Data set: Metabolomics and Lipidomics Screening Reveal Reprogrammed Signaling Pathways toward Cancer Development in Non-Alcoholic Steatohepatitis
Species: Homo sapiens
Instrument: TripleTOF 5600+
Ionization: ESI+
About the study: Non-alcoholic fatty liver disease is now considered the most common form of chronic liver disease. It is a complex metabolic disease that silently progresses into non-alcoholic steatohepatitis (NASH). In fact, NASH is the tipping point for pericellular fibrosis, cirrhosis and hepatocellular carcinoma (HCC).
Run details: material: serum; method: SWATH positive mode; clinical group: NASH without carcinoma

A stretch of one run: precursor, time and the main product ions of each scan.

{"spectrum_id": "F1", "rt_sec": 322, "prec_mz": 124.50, "data": [[55.018, 24], [55.054, 18], [58.065, 53], [59.049, 36], [65.039, 23], [69.071, 18], [70.066, 19], [72.080, 17], [73.066, 12], [84.045, 15], [86.097, 100], [87.045, 14], [91.054, 16], [110.034, 12], [115.039, 20], [118.086, 63], [119.037, 33], [121.034, 31]]}

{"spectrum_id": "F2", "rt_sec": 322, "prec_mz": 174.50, "data": [[55.053, 40], [56.049, 15], [72.080, 95], [107.048, 16], [108.044, 14], [110.060, 19], [113.107, 42], [118.085, 12], [135.044, 35], [136.040, 44], [136.073, 12], [152.070, 15], [153.066, 84], [154.067, 14], [155.081, 18], [159.112, 100], [160.115, 19], [171.113, 19]]}

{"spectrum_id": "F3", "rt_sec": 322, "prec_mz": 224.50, "data": [[70.065, 27], [85.028, 80], [91.053, 44], [119.047, 55], [123.042, 59], [130.064, 19], [136.075, 97], [142.085, 49], [147.042, 31], [149.022, 55], [158.061, 18], [159.065, 46], [165.054, 94], [177.101, 28], [205.158, 74], [218.138, 100], [219.173, 28], [220.182, 20]]}

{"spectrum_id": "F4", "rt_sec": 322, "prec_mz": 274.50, "data": [[85.028, 4], [86.095, 4], [112.048, 5], [132.101, 5], [136.063, 4], [137.044, 78], [138.049, 7], [139.049, 6], [149.022, 100], [150.027, 12], [152.055, 24], [159.026, 7], [169.060, 4], [205.084, 9], [212.128, 5], [230.137, 20], [257.115, 5], [258.133, 20]]}

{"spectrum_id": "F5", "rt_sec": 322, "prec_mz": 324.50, "data": [[110.061, 5], [141.018, 4], [152.070, 100], [153.074, 12], [174.053, 6]]}

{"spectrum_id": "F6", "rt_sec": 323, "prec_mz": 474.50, "data": [[132.100, 100], [147.064, 34], [152.069, 57], [159.112, 74], [207.030, 23], [221.082, 39], [281.049, 24], [341.015, 64], [369.119, 30], [372.067, 22], [388.037, 39], [404.014, 25], [429.084, 41], [445.118, 75], [446.120, 27], [447.115, 20], [459.197, 57], [469.091, 20]]}

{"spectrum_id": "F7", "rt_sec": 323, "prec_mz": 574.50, "data": [[137.047, 36], [223.103, 24], [269.088, 28], [291.074, 22], [307.043, 45], [314.179, 13], [316.132, 19], [350.089, 24], [372.067, 69], [373.064, 14], [388.039, 100], [389.052, 21], [404.017, 32], [445.254, 23], [553.257, 14], [556.129, 13], [556.286, 30], [567.259, 23]]}

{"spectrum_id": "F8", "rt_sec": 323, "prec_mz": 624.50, "data": [[174.052, 11], [221.086, 17], [281.049, 15], [284.103, 10], [350.090, 47], [351.090, 10], [355.071, 53], [356.070, 19], [357.071, 10], [366.062, 12], [372.069, 29], [388.045, 29], [404.014, 26], [610.185, 100], [611.188, 63], [612.182, 59], [613.192, 25], [614.175, 10]]}

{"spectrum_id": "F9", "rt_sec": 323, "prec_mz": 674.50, "data": [[152.067, 19], [328.104, 9], [341.018, 10], [345.124, 7], [350.084, 63], [351.088, 9], [355.065, 7], [366.058, 15], [372.064, 100], [373.068, 17], [388.038, 45], [389.042, 8], [390.044, 9], [404.010, 35], [406.018, 10], [429.081, 20], [430.088, 11], [431.083, 10]]}

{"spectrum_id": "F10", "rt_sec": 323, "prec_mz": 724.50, "data": [[204.084, 4], [212.004, 4], [221.000, 5], [372.066, 54], [373.068, 14], [388.039, 100], [389.040, 23], [390.037, 15], [404.013, 41], [405.017, 8], [406.017, 7], [706.979, 6], [708.333, 6], [715.129, 13], [716.119, 5], [721.137, 64], [722.143, 17], [722.346, 5]]}

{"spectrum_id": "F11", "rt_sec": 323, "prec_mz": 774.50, "data": [[372.067, 13], [388.045, 33], [390.047, 10], [404.017, 73], [405.012, 10], [721.152, 16], [737.119, 10], [753.087, 100], [755.110, 19], [758.207, 21], [758.276, 9], [759.315, 9], [762.221, 9], [765.344, 12], [769.066, 21], [770.062, 9], [771.809, 9], [772.287, 27]]}

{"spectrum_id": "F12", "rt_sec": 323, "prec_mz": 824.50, "data": [[307.048, 28], [366.062, 34], [372.070, 30], [388.044, 100], [404.013, 64], [406.013, 23], [721.148, 43], [722.152, 34], [737.124, 73], [738.139, 53], [753.095, 78], [803.249, 36], [804.071, 23], [807.352, 39], [811.068, 43], [811.977, 32], [813.120, 25], [819.204, 29]]}

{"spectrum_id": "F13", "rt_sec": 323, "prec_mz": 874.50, "data": [[366.061, 30], [372.069, 52], [388.043, 87], [404.013, 88], [405.011, 28], [406.029, 27], [529.976, 28], [545.937, 30], [721.143, 100], [722.144, 31], [737.115, 75], [738.135, 40], [753.103, 40], [853.032, 38], [864.859, 45], [870.042, 26], [870.154, 30], [870.989, 28]]}

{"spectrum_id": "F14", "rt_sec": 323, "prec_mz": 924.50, "data": [[307.043, 47], [355.046, 20], [366.057, 19], [388.035, 60], [404.008, 74], [406.010, 16], [721.155, 56], [737.114, 100], [738.128, 34], [753.089, 99], [755.102, 25], [770.058, 40], [900.779, 16], [901.067, 16], [901.292, 21], [908.235, 48], [909.804, 16], [911.308, 22]]}

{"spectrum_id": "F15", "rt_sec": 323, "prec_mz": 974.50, "data": [[366.058, 53], [388.047, 95], [404.014, 99], [721.126, 52], [737.096, 81], [753.105, 100], [954.452, 53], [954.794, 96], [955.120, 86], [956.113, 76], [962.438, 43], [962.790, 73], [968.098, 50], [968.148, 47], [968.455, 46], [969.132, 46], [969.770, 66], [970.099, 40]]}

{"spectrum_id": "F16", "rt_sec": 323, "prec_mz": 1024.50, "data": [[307.046, 27], [350.081, 25], [366.060, 56], [388.037, 39], [404.010, 91], [405.045, 21], [406.014, 32], [721.148, 81], [722.147, 16], [737.115, 100], [738.116, 49], [740.125, 20], [753.084, 50], [1007.572, 23], [1011.451, 19], [1012.933, 19], [1013.010, 31], [1017.077, 23]]}

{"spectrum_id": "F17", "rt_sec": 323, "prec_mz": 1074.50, "data": [[307.046, 22], [366.060, 46], [388.040, 18], [404.014, 56], [406.018, 16], [721.141, 55], [722.147, 18], [737.121, 100], [738.128, 61], [739.109, 17], [753.091, 38], [955.122, 27], [1039.065, 20], [1062.020, 23], [1068.376, 16], [1070.230, 53], [1071.226, 28], [1072.233, 31]]}

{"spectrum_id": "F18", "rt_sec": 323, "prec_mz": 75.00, "data": [[51.023, 4], [53.002, 14], [55.052, 10], [56.047, 7], [58.026, 4], [58.061, 4], [58.865, 3], [59.048, 100], [60.044, 19], [61.036, 32], [69.039, 16], [70.065, 3], [72.042, 3], [72.079, 4]]}

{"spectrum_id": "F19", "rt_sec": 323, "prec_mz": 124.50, "data": [[55.017, 17], [55.054, 24], [56.049, 13], [58.065, 36], [59.049, 49], [65.038, 29], [69.069, 18], [70.064, 20], [72.080, 19], [73.064, 17], [77.038, 14], [84.044, 18], [86.096, 100], [91.054, 17], [115.040, 20], [118.086, 45], [119.035, 17], [121.033, 21]]}

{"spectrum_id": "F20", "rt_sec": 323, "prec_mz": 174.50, "data": [[55.053, 32], [72.080, 90], [107.048, 16], [108.044, 21], [110.060, 25], [113.106, 39], [118.086, 13], [133.031, 13], [135.043, 34], [136.039, 36], [136.074, 14], [152.070, 14], [153.065, 82], [154.067, 13], [155.081, 15], [159.112, 100], [160.116, 17], [171.111, 13]]}

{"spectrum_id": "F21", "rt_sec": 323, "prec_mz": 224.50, "data": [[70.065, 39], [85.028, 100], [91.054, 56], [93.070, 22], [119.049, 63], [123.043, 53], [130.065, 25], [136.076, 94], [142.086, 44], [147.044, 37], [149.022, 40], [159.065, 28], [165.056, 76], [177.103, 34], [205.160, 62], [218.141, 90], [219.153, 28], [220.185, 28]]}

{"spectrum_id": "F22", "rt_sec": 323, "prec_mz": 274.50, "data": [[85.029, 6], [112.048, 4], [132.101, 5], [136.064, 6], [137.046, 87], [138.050, 8], [139.048, 5], [149.023, 100], [150.026, 13], [152.055, 24], [159.027, 7], [175.116, 5], [205.083, 8], [223.112, 4], [230.137, 21], [248.149, 4], [257.110, 7], [258.132, 25]]}

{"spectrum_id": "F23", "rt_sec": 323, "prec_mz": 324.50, "data": [[110.061, 5], [141.019, 5], [152.071, 100], [153.074, 15], [174.053, 6]]}

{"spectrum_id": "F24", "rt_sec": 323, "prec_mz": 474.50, "data": [[132.101, 95], [147.065, 24], [152.070, 42], [159.112, 100], [207.030, 22], [221.083, 30], [281.050, 25], [341.016, 63], [342.020, 18], [369.121, 25], [372.070, 21], [388.035, 42], [404.014, 22], [429.087, 40], [445.117, 63], [446.122, 26], [459.192, 68], [460.202, 22]]}

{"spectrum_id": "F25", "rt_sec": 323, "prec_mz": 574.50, "data": [[137.047, 30], [223.097, 13], [258.109, 10], [269.089, 32], [291.070, 20], [307.046, 21], [350.087, 21], [355.071, 13], [372.065, 48], [388.041, 100], [389.056, 19], [390.031, 10], [404.013, 27], [514.872, 11], [536.248, 14], [556.285, 18], [557.277, 13], [567.563, 11]]}

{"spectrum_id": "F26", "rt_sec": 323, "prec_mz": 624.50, "data": [[221.082, 18], [267.001, 14], [281.056, 11], [284.098, 18], [350.083, 69], [351.085, 14], [355.068, 72], [356.069, 32], [357.073, 18], [366.060, 21], [372.066, 34], [373.067, 11], [388.042, 41], [404.014, 36], [610.181, 100], [611.180, 68], [612.183, 70], [613.197, 18]]}

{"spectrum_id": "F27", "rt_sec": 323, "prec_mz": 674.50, "data": [[152.070, 14], [174.052, 6], [221.086, 6], [328.103, 16], [345.128, 11], [350.083, 81], [351.084, 10], [355.070, 7], [366.057, 30], [372.066, 100], [373.065, 18], [388.040, 36], [389.042, 8], [404.011, 21], [429.085, 10], [651.186, 7], [655.201, 7], [656.214, 10]]}

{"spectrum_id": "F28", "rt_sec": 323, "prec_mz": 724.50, "data": [[372.064, 41], [373.063, 7], [374.076, 5], [388.038, 100], [389.040, 17], [390.040, 10], [404.008, 35], [405.018, 4], [406.007, 5], [702.280, 6], [709.115, 4], [715.129, 13], [716.097, 5], [716.349, 3], [716.836, 4], [721.143, 67], [722.141, 24], [722.327, 7]]}

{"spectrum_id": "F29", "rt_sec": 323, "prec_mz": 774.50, "data": [[281.055, 12], [372.073, 16], [388.040, 60], [404.013, 87], [405.021, 16], [406.014, 15], [721.136, 19], [753.088, 100], [754.089, 42], [755.079, 14], [758.211, 14], [759.226, 19], [760.232, 36], [765.669, 16], [766.000, 19], [769.070, 23], [771.796, 14], [772.298, 28]]}

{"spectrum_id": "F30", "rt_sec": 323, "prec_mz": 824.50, "data": [[366.053, 35], [372.067, 33], [388.043, 100], [390.045, 32], [404.015, 81], [406.013, 30], [507.994, 19], [721.154, 43], [722.130, 20], [737.104, 44], [738.128, 33], [753.094, 74], [803.221, 29], [807.313, 21], [807.363, 23], [807.833, 26], [811.046, 28], [821.410, 23]]}

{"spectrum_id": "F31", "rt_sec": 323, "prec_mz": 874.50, "data": [[366.057, 41], [372.073, 19], [388.038, 71], [402.196, 20], [404.016, 58], [529.988, 23], [721.139, 80], [737.118, 100], [738.114, 56], [753.077, 54], [851.029, 22], [852.537, 22], [855.076, 43], [855.343, 22], [857.049, 18], [859.988, 22], [863.071, 27], [872.847, 96]]}

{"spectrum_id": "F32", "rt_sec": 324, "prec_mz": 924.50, "data": [[366.064, 30], [372.065, 26], [388.039, 61], [404.009, 94], [405.008, 18], [406.012, 24], [618.254, 23], [721.148, 88], [722.139, 22], [737.110, 100], [738.112, 43], [739.148, 23], [753.090, 40], [769.080, 23], [901.082, 17], [901.750, 27], [913.765, 21], [915.112, 21]]}

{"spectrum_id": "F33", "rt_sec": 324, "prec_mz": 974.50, "data": [[366.052, 50], [388.043, 74], [404.009, 97], [656.244, 38], [721.137, 81], [737.116, 65], [738.115, 55], [753.103, 83], [954.457, 30], [954.793, 100], [955.118, 39], [955.781, 32], [962.438, 48], [963.449, 39], [965.097, 39], [968.466, 56], [968.798, 83], [969.442, 39]]}

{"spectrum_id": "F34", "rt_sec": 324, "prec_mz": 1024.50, "data": [[307.050, 21], [366.062, 39], [388.042, 42], [404.016, 100], [405.021, 32], [406.022, 19], [699.155, 32], [721.132, 23], [721.157, 59], [722.134, 18], [723.176, 18], [737.117, 62], [753.110, 66], [755.101, 35], [975.052, 21], [1007.096, 17], [1013.110, 17], [1013.461, 38]]}

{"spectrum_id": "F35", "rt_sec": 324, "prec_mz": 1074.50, "data": [[307.046, 19], [366.062, 29], [388.036, 47], [404.015, 71], [406.023, 19], [721.140, 54], [722.143, 47], [737.120, 100], [738.113, 49], [739.109, 36], [740.136, 23], [753.098, 51], [1062.385, 33], [1063.485, 22], [1066.993, 19], [1070.231, 38], [1071.213, 35], [1072.229, 28]]}

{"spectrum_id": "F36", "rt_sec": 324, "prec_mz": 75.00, "data": [[53.001, 14], [53.038, 6], [54.034, 3], [55.052, 5], [56.050, 3], [57.055, 3], [59.048, 100], [60.043, 15], [61.033, 17], [65.038, 15], [69.041, 14], [70.061, 7], [72.043, 5], [73.062, 3]]}

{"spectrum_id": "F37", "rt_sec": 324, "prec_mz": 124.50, "data": [[55.054, 27], [58.065, 48], [59.049, 58], [65.039, 37], [67.054, 19], [69.069, 15], [70.065, 22], [72.081, 42], [73.064, 20], [77.039, 20], [86.062, 16], [86.097, 100], [91.053, 17], [98.059, 15], [115.039, 32], [118.085, 46], [119.036, 29], [121.028, 30]]}

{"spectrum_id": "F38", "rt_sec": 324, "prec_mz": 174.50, "data": [[55.053, 46], [56.049, 20], [59.051, 14], [65.038, 14], [70.063, 14], [72.080, 100], [91.053, 14], [92.049, 16], [107.048, 15], [108.044, 18], [110.059, 23], [113.106, 34], [135.043, 32], [136.039, 32], [152.069, 18], [153.065, 64], [155.079, 14], [159.111, 79]]}

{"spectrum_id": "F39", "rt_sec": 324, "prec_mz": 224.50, "data": [[70.065, 39], [77.039, 19], [85.029, 73], [91.054, 40], [95.049, 19], [119.049, 56], [123.044, 55], [129.070, 22], [130.065, 20], [136.077, 100], [142.086, 57], [147.044, 26], [149.023, 36], [159.066, 43], [165.057, 88], [177.102, 41], [205.160, 58], [218.140, 94]]}

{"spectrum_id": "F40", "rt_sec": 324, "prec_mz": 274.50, "data": [[85.027, 5], [121.029, 5], [132.101, 5], [137.046, 67], [138.047, 5], [149.023, 100], [150.028, 13], [152.057, 19], [153.058, 4], [159.028, 6], [175.116, 4], [205.086, 7], [212.125, 4], [230.139, 16], [252.156, 4], [257.114, 5], [258.133, 19], [262.164, 7]]}

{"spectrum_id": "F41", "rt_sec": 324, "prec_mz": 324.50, "data": [[110.060, 5], [141.018, 4], [152.069, 100], [153.073, 14], [174.051, 6]]}

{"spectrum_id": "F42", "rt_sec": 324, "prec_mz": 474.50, "data": [[132.102, 85], [147.065, 29], [152.071, 60], [159.113, 100], [221.087, 44], [295.104, 23], [341.017, 70], [342.019, 29], [369.122, 37], [372.066, 41], [388.040, 38], [429.085, 66], [430.088, 26], [445.122, 78], [446.120, 41], [447.117, 28], [459.187, 61], [460.187, 24]]}

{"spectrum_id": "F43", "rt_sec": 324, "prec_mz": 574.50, "data": [[137.046, 32], [269.088, 27], [291.068, 20], [307.043, 41], [350.084, 33], [355.071, 16], [366.048, 20], [372.065, 60], [372.184, 14], [373.061, 30], [388.042, 100], [389.037, 22], [404.012, 53], [445.244, 17], [552.219, 31], [556.276, 20], [557.284, 14], [570.191, 17]]}

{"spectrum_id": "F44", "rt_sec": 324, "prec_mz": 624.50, "data": [[221.082, 28], [266.997, 16], [281.051, 14], [350.084, 63], [355.068, 61], [356.071, 22], [357.066, 18], [358.068, 10], [366.059, 21], [372.065, 45], [388.039, 49], [404.012, 28], [406.026, 13], [610.180, 100], [611.184, 75], [612.180, 82], [613.173, 14], [614.185, 13]]}

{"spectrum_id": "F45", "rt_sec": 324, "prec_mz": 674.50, "data": [[152.070, 13], [328.100, 8], [341.017, 7], [345.134, 6], [350.084, 49], [351.089, 10], [355.061, 6], [366.053, 17], [372.066, 100], [373.069, 13], [388.040, 38], [389.039, 7], [404.015, 30], [405.020, 6], [406.012, 9], [429.084, 12], [652.205, 5], [656.229, 7]]}

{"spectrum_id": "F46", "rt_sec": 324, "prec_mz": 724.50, "data": [[372.069, 40], [373.070, 8], [374.077, 4], [388.041, 100], [389.042, 18], [390.041, 11], [404.016, 36], [405.024, 6], [591.092, 4], [705.324, 6], [710.041, 5], [715.138, 15], [716.140, 8], [716.349, 8], [717.118, 4], [718.149, 5], [721.144, 82], [722.145, 30]]}

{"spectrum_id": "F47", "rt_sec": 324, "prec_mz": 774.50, "data": [[350.083, 11], [366.071, 10], [372.066, 19], [388.041, 75], [389.037, 10], [404.014, 100], [405.015, 15], [406.015, 20], [721.150, 25], [737.115, 10], [753.081, 48], [754.095, 22], [755.065, 17], [758.210, 21], [760.235, 24], [765.328, 12], [771.811, 14], [772.301, 31]]}

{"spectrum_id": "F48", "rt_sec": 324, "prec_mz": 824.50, "data": [[350.085, 25], [366.059, 54], [372.069, 74], [388.044, 86], [390.046, 24], [404.011, 100], [406.010, 44], [721.101, 27], [721.144, 59], [722.144, 50], [737.119, 58], [738.080, 29], [803.213, 36], [810.903, 27], [811.055, 55], [815.129, 38], [815.230, 27], [819.210, 30]]}

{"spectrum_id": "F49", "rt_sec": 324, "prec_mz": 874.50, "data": [[366.052, 25], [388.037, 45], [404.014, 53], [529.032, 23], [721.138, 100], [722.140, 29], [737.116, 67], [753.096, 48], [777.055, 19], [851.466, 27], [854.015, 30], [855.195, 20], [856.112, 27], [857.061, 30], [860.152, 20], [868.991, 20], [871.019, 43], [872.836, 81]]}

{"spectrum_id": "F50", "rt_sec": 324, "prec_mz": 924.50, "data": [[350.080, 27], [366.055, 37], [388.040, 96], [404.014, 100], [721.139, 66], [722.141, 32], [737.106, 87], [738.123, 45], [739.105, 27], [753.083, 70], [754.084, 28], [769.056, 36], [901.102, 48], [901.434, 27], [901.759, 44], [906.219, 42], [918.206, 27], [919.098, 39]]}

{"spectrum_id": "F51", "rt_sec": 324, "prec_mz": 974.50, "data": [[366.050, 55], [388.041, 71], [404.016, 100], [722.111, 40], [737.123, 43], [738.130, 50], [753.098, 39], [754.087, 44], [755.080, 44], [954.778, 57], [955.129, 57], [955.469, 34], [962.078, 57], [962.787, 57], [968.121, 31], [968.484, 81], [969.108, 31], [969.798, 31]]}

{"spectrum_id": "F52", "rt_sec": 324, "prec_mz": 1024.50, "data": [[307.047, 27], [366.059, 57], [388.041, 70], [404.014, 100], [405.021, 53], [721.144, 67], [722.162, 45], [737.110, 84], [753.100, 70], [754.095, 18], [1000.671, 21], [1002.973, 25], [1008.804, 25], [1012.079, 38], [1015.113, 17], [1017.836, 17], [1018.052, 17], [1021.083, 43]]}

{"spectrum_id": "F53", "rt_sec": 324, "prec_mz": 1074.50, "data": [[366.058, 41], [388.046, 26], [404.022, 71], [721.136, 69], [731.104, 26], [737.116, 100], [738.117, 28], [739.127, 35], [753.060, 42], [755.100, 22], [769.083, 22], [1051.522, 31], [1052.255, 31], [1054.001, 28], [1067.726, 21], [1070.186, 61], [1071.204, 44], [1071.273, 35]]}

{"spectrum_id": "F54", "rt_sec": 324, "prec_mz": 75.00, "data": [[53.002, 14], [53.037, 3], [55.053, 7], [56.048, 7], [59.048, 100], [60.044, 11], [61.027, 4], [61.038, 8], [65.037, 7], [69.040, 9], [70.065, 5], [72.044, 3]]}

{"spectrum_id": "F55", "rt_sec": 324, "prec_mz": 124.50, "data": [[55.018, 23], [58.065, 37], [59.048, 54], [59.070, 12], [65.037, 18], [69.069, 15], [70.063, 18], [72.081, 22], [73.064, 13], [77.039, 14], [84.044, 15], [86.096, 100], [87.043, 21], [91.054, 17], [115.039, 27], [118.086, 58], [119.036, 20], [121.031, 20]]}

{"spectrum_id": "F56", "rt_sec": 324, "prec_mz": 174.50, "data": [[55.055, 39], [56.050, 16], [70.065, 13], [72.081, 80], [107.049, 17], [108.046, 14], [110.060, 20], [113.107, 29], [133.032, 12], [135.045, 44], [136.040, 44], [149.023, 13], [152.071, 20], [153.067, 90], [155.082, 13], [159.113, 100], [160.117, 19], [171.114, 13]]}

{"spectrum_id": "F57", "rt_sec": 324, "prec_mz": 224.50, "data": [[70.065, 28], [85.028, 74], [91.055, 36], [119.050, 55], [123.044, 62], [130.067, 20], [136.076, 100], [142.086, 43], [147.044, 32], [149.024, 45], [159.067, 35], [165.055, 90], [177.102, 35], [205.159, 71], [218.140, 99], [219.174, 21], [220.182, 27], [222.115, 20]]}

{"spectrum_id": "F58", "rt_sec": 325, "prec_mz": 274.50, "data": [[112.046, 6], [121.030, 4], [136.062, 4], [137.045, 73], [138.050, 4], [149.023, 100], [150.026, 15], [152.057, 19], [159.027, 5], [166.072, 5], [175.114, 5], [205.085, 8], [212.131, 4], [230.137, 16], [248.151, 4], [257.111, 5], [258.132, 21], [262.166, 8]]}

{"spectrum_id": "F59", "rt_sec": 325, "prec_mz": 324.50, "data": [[110.059, 4], [141.018, 4], [152.070, 100], [153.074, 13], [174.053, 5]]}

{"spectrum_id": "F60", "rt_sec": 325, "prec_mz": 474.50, "data": [[132.103, 69], [147.068, 30], [152.073, 42], [159.115, 100], [221.086, 34], [295.108, 20], [341.019, 63], [343.017, 21], [369.124, 32], [372.073, 33], [388.044, 29], [404.015, 18], [429.093, 40], [431.090, 19], [445.124, 65], [446.124, 32], [447.123, 20], [459.196, 47]]}

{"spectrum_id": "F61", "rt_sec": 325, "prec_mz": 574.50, "data": [[137.044, 38], [221.082, 16], [223.102, 21], [269.083, 33], [291.071, 22], [307.046, 66], [350.086, 28], [354.182, 16], [372.068, 77], [372.188, 21], [373.075, 25], [388.037, 100], [404.011, 56], [406.020, 18], [535.196, 20], [536.229, 27], [556.288, 20], [569.154, 26]]}

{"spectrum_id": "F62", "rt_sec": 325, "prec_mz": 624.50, "data": [[174.051, 12], [221.082, 26], [281.049, 24], [282.053, 14], [350.077, 51], [355.065, 100], [356.067, 33], [357.070, 11], [366.048, 19], [372.059, 38], [388.036, 48], [389.052, 17], [404.012, 26], [415.025, 16], [610.177, 73], [611.183, 48], [612.179, 45], [613.177, 11]]}

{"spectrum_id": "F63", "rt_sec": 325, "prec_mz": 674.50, "data": [[152.071, 16], [328.103, 14], [341.019, 13], [342.020, 7], [345.137, 19], [350.088, 78], [351.091, 16], [355.065, 11], [366.062, 21], [372.068, 100], [373.072, 12], [388.041, 55], [389.040, 10], [404.018, 37], [429.093, 21], [430.093, 12], [655.221, 9], [666.225, 8]]}

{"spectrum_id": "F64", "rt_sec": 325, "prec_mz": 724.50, "data": [[366.063, 10], [372.068, 47], [373.072, 10], [374.075, 3], [388.041, 100], [389.048, 18], [390.046, 11], [404.014, 34], [405.021, 7], [406.021, 7], [461.977, 3], [595.879, 3], [703.913, 5], [715.143, 10], [716.136, 16], [721.143, 62], [722.148, 29]]}

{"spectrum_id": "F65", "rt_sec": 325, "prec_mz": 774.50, "data": [[307.047, 14], [372.063, 14], [388.039, 59], [404.019, 79], [405.024, 18], [721.144, 25], [722.159, 15], [737.125, 24], [738.130, 14], [753.091, 100], [754.116, 33], [755.100, 36], [756.111, 14], [758.216, 40], [759.234, 20], [760.215, 21], [765.674, 17], [772.290, 30]]}

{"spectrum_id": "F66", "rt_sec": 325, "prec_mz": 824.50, "data": [[366.058, 24], [372.063, 21], [388.042, 63], [404.012, 100], [492.022, 13], [721.135, 45], [737.116, 66], [738.128, 32], [739.115, 15], [753.103, 31], [754.085, 24], [782.145, 14], [810.644, 25], [810.895, 21], [811.041, 26], [811.143, 17], [813.049, 15], [815.245, 15]]}

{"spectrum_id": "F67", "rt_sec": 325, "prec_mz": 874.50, "data": [[350.100, 19], [366.056, 33], [372.070, 42], [388.043, 83], [404.015, 69], [721.152, 72], [722.146, 58], [737.122, 100], [738.123, 27], [739.112, 29], [853.042, 20], [855.043, 18], [855.353, 60], [857.050, 27], [863.068, 35], [863.142, 22], [866.103, 30], [872.846, 87]]}

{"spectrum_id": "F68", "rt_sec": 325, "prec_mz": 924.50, "data": [[307.043, 27], [366.061, 62], [388.042, 63], [404.016, 100], [721.127, 36], [721.179, 26], [737.113, 86], [738.122, 42], [753.096, 31], [900.754, 29], [901.433, 31], [906.246, 36], [907.260, 31], [908.239, 48], [908.435, 19], [909.274, 23], [918.208, 27], [918.313, 23]]}

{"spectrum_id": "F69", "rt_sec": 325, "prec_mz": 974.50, "data": [[366.065, 24], [388.044, 75], [404.017, 65], [721.146, 100], [737.128, 45], [738.106, 25], [754.083, 30], [954.453, 62], [954.792, 46], [955.138, 42], [960.128, 21], [962.111, 48], [962.442, 37], [962.800, 21], [963.085, 27], [968.148, 71], [968.449, 84], [968.799, 36]]}

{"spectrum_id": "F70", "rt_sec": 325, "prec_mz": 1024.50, "data": [[366.060, 30], [388.039, 52], [404.014, 100], [699.141, 35], [721.136, 91], [722.165, 35], [737.117, 58], [739.124, 36], [753.094, 64], [754.103, 36], [755.081, 27], [1005.909, 32], [1007.988, 42], [1010.963, 26], [1011.124, 37], [1012.112, 26], [1015.476, 37], [1020.951, 31]]}

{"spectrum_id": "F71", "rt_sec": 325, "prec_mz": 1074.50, "data": [[307.041, 20], [366.063, 46], [388.035, 30], [404.012, 85], [406.012, 27], [721.151, 84], [737.105, 100], [738.131, 38], [739.127, 25], [753.082, 37], [754.076, 25], [769.073, 26], [1057.612, 20], [1058.793, 32], [1059.928, 36], [1069.383, 16], [1070.219, 60], [1072.276, 30]]}

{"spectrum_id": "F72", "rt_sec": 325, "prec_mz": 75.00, "data": [[53.003, 13], [53.040, 4], [55.056, 5], [56.051, 4], [58.068, 7], [59.051, 100], [60.049, 10], [61.029, 6], [61.042, 7], [65.039, 6], [69.045, 15], [70.069, 3], [72.081, 6]]}

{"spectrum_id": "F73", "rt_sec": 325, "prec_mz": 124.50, "data": [[55.020, 18], [55.056, 17], [58.066, 45], [59.050, 46], [59.073, 18], [65.040, 36], [67.052, 22], [69.072, 20], [70.067, 27], [72.082, 27], [73.066, 20], [77.041, 21], [86.063, 22], [86.097, 100], [91.056, 27], [115.042, 22], [118.088, 75], [119.037, 19]]}

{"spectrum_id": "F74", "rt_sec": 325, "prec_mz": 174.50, "data": [[55.055, 33], [56.051, 13], [72.082, 80], [107.050, 15], [108.046, 13], [110.061, 23], [113.109, 34], [133.034, 14], [135.045, 31], [136.041, 34], [136.075, 11], [146.067, 11], [152.072, 19], [153.067, 75], [155.082, 17], [159.114, 100], [160.116, 19], [171.114, 13]]}
